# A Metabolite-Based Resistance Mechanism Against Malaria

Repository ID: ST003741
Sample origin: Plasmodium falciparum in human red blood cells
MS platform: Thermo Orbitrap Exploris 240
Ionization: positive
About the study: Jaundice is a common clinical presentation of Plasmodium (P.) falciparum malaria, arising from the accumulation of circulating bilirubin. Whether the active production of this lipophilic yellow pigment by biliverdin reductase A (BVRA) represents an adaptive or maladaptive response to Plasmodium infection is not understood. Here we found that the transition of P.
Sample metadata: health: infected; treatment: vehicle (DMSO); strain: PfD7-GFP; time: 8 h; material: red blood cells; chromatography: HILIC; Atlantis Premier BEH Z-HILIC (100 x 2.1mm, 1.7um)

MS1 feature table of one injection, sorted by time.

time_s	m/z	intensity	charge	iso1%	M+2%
823	757.7012	9.7e4	-	-	-
823	844.5522	9.3e4	-	-	-
823	888.3494	8.8e4	-	-	-
823	891.7054	8.8e4	-	-	-
823	174.1597	7.6e4	-	-	-
824	889.7037	1.7e5	-	-	-
824	891.2350	1.6e5	-	-	-
824	759.5517	1.5e5	-	-	-
824	799.5277	1.5e5	-	-	-
824	840.5531	1.4e5	-	-	-
824	721.1445	8.6e4	-	-	-
824	894.0567	8.1e4	-	-	-
824	798.4736	8.1e4	-	-	-
824	839.7203	7.2e4	-	-	-
825	893.2342	2.6e5	-	-	-
825	893.1164	2.4e5	1	36	-
825	796.0521	1.9e5	-	-	-
825	799.1582	1.9e5	-	-	-
825	265.1866	1.8e5	-	-	-
825	138.1137	1.7e5	-	-	-
825	218.1859	1.6e5	-	-	-
825	483.1219	1.5e5	-	-	-
825	892.9386	1.4e5	-	-	-
825	129.1384	1.1e5	-	-	-
825	896.3502	1.1e5	-	-	-
825	889.7640	1.0e5	-	-	-
825	415.2292	8.9e4	-	-	-
825	177.0607	8.9e4	-	-	-
825	891.4116	8.8e4	1	83	-
825	757.6517	8.6e4	-	-	-
825	837.9974	8.3e4	3	120	-
825	843.1100	8.3e4	-	-	-
825	798.1570	7.4e4	-	-	-
825	797.9469	7.2e4	-	-	-
825	468.1370	7.0e4	-	-	-
825	838.1651	6.7e4	-	-	-
826	203.2226	5.1e5	-	-	-
826	757.4013	2.9e5	-	-	-
826	134.0939	2.3e5	-	-	-
826	889.8220	2.0e5	-	-	-
826	133.1005	1.9e5	-	-	-
826	797.5801	1.2e5	-	-	-
826	316.1626	1.1e5	-	-	-
826	721.3818	9.3e4	-	-	-
826	848.9967	8.7e4	-	-	-
826	795.4719	8.7e4	-	-	-
826	844.8852	7.4e4	-	-	-
826	401.1102	7.2e4	-	-	-
826	896.7638	6.8e4	-	-	-
827	133.0998	1.5e5	-	-	-
827	841.7783	1.5e5	-	-	-
827	757.0005	1.2e5	-	-	-
827	882.4639	1.2e5	-	-	-
827	796.2619	1.1e5	-	-	-
827	794.8418	1.1e5	-	-	-
827	373.0141	1.0e5	-	-	-
827	146.1677	9.9e4	-	-	-
827	275.0375	9.7e4	-	-	-
827	385.1452	9.3e4	-	-	-
827	155.0788	9.2e4	-	-	-
827	842.9457	9.0e4	-	-	-
827	797.8414	8.4e4	-	-	-
827	842.6647	8.4e4	2	97	-
827	839.4989	7.9e4	-	-	-
827	756.5988	7.1e4	-	-	-
827	217.0491	7.0e4	-	-	-
827	843.2193	6.8e4	-	-	-
828	759.3509	1.7e5	-	-	-
828	842.1106	8.7e4	-	-	-
828	688.5477	8.5e4	-	-	-
828	889.5873	8.3e4	-	-	-
829	840.2757	1.7e5	-	-	-
829	842.3325	1.3e5	-	-	-
829	844.0556	7.4e4	-	-	-
829	839.6646	7.2e4	-	-	-
829	891.8211	8.4e4	-	-	-
829	805.6337	7.6e4	-	-	-
830	794.7878	6.8e4	-	-	-
831	374.3006	1.1e5	-	-	-
831	759.6022	9.1e4	-	-	-
831	842.2768	7.5e4	-	-	-
831	798.9981	6.9e4	-	-	-
832	796.7897	1.7e5	-	-	-
832	796.1573	1.4e5	-	-	-
832	796.4208	1.0e5	-	-	-
832	779.5171	9.1e4	-	-	-
833	759.2016	6.7e4	-	-	-
834	206.0548	1.4e5	-	-	-
834	839.1092	8.7e4	3	80	-
834	142.9478	7.1e4	-	-	-
834	888.1745	7.1e4	-	-	-
834	794.9450	6.6e4	-	-	-
835	347.1667	1.9e5	-	-	-
835	846.6096	1.1e5	-	-	-
835	896.2911	1.0e5	-	-	-
835	896.7036	8.3e4	-	-	-
836	721.3355	1.5e5	-	-	-
836	798.4716	1.0e5	-	-	-
836	798.9444	9.2e4	-	-	-
837	842.1660	8.0e4	-	-	-
837	796.6841	6.8e4	-	-	-
838	335.1919	3.0e5	-	-	-
838	757.5015	2.7e5	-	-	-
838	843.6660	2.3e5	-	-	-
838	799.5273	1.9e5	-	-	-
838	893.9962	6.7e4	-	-	-
839	100.1118	1.7e5	-	-	-
839	284.2062	1.2e5	-	-	-
839	846.7751	1.1e5	-	-	-
839	723.2874	9.1e4	-	-	-
839	837.9401	7.0e4	-	-	-
840	840.6099	1.9e5	-	-	-
840	309.1650	1.0e5	-	-	-
840	723.1909	9.7e4	-	-	-
840	850.0523	9.3e4	-	-	-
840	847.0522	8.4e4	-	-	-
840	885.6317	8.2e4	-	-	-
840	758.1496	7.4e4	-	-	-
841	324.0584	2.2e5	-	-	-
841	469.0486	1.1e5	-	-	-
841	798.0525	9.6e4	-	-	-
841	542.2195	7.9e4	-	-	-
841	346.0403	7.7e4	-	-	-
841	838.0538	7.6e4	2	91	-
841	844.2739	7.0e4	-	-	-
842	839.6653	1.1e5	2	95	-
842	837.3872	1.1e5	-	-	-
842	802.2612	8.9e4	-	-	-
842	723.2395	8.6e4	-	-	-
842	846.4962	7.2e4	2	126	-
843	799.5800	1.7e5	-	-	-
843	840.7205	1.1e5	-	-	-
843	796.1565	1.1e5	-	-	-
843	891.5270	8.4e4	-	-	-
843	842.8304	8.0e4	-	-	-
843	844.8336	7.3e4	-	-	-
844	843.5550	3.3e5	-	-	-
844	838.3326	1.5e5	-	-	-
844	721.1440	1.5e5	-	-	-
844	888.4679	9.5e4	-	-	-
844	892.9980	9.1e4	-	-	-
844	723.3829	9.1e4	-	-	-
844	841.8892	9.1e4	-	-	-
844	757.6507	8.8e4	-	-	-
844	798.6829	8.2e4	-	-	-
844	799.9438	7.9e4	-	-	-
844	839.5527	7.5e4	3	101	-
844	802.1549	7.4e4	-	-	-
844	888.8788	7.1e4	-	-	-
845	846.8316	1.4e5	-	-	-
845	892.2931	1.0e5	-	-	-
845	840.7778	1.0e5	-	-	-
845	794.8936	9.7e4	-	-	-
845	837.1057	8.0e4	-	-	-
845	794.7351	7.7e4	-	-	-
845	893.8767	7.5e4	-	-	-
846	798.1045	1.3e5	-	-	-
846	850.2232	1.0e5	3	116	-
846	838.2754	1.0e5	-	-	-
846	892.3507	8.1e4	-	-	-
846	844.1076	6.8e4	-	-	-
847	375.3211	1.3e5	-	-	-
847	896.6454	1.3e5	-	-	-
847	797.8956	1.2e5	-	-	-
847	894.2900	1.1e5	-	-	-
847	894.1131	1.1e5	-	-	-
847	844.7767	1.0e5	-	-	-
847	887.4663	9.4e4	-	-	-
847	794.0499	9.3e4	-	-	-
847	797.9470	8.9e4	-	-	-
847	886.5240	7.6e4	-	-	-
847	800.4189	7.5e4	-	-	-
847	798.6325	7.1e4	-	-	-
847	890.1745	6.9e4	-	-	-
848	608.0878	5.9e5	1	17	-
848	630.0697	1.3e5	-	-	-
848	756.3488	8.8e4	-	-	-
848	251.1849	8.7e4	-	-	-
848	248.1601	7.2e4	-	-	-
848	839.7753	7.0e4	-	-	-
849	625.1142	1.1e5	-	-	-
849	756.6498	9.3e4	-	-	-
849	840.8891	8.4e4	-	-	-
849	759.1506	8.2e4	-	-	-
849	844.7175	7.0e4	-	-	-
850	759.7020	1.4e5	-	-	-
850	882.5201	7.7e4	-	-	-
851	291.1294	1.0e5	-	-	-
851	888.9977	8.4e4	-	-	-
851	887.2921	8.0e4	-	-	-
852	319.1607	3.3e5	-	-	-
852	794.6820	1.9e5	-	-	-
852	844.6625	1.5e5	-	-	-
852	896.2907	1.0e5	-	-	-
852	794.6313	9.8e4	-	-	-
852	757.7520	8.9e4	-	-	-
852	795.9982	8.7e4	-	-	-
853	759.6518	1.5e5	-	-	-
853	794.9464	1.3e5	-	-	-
853	794.5773	1.1e5	-	-	-
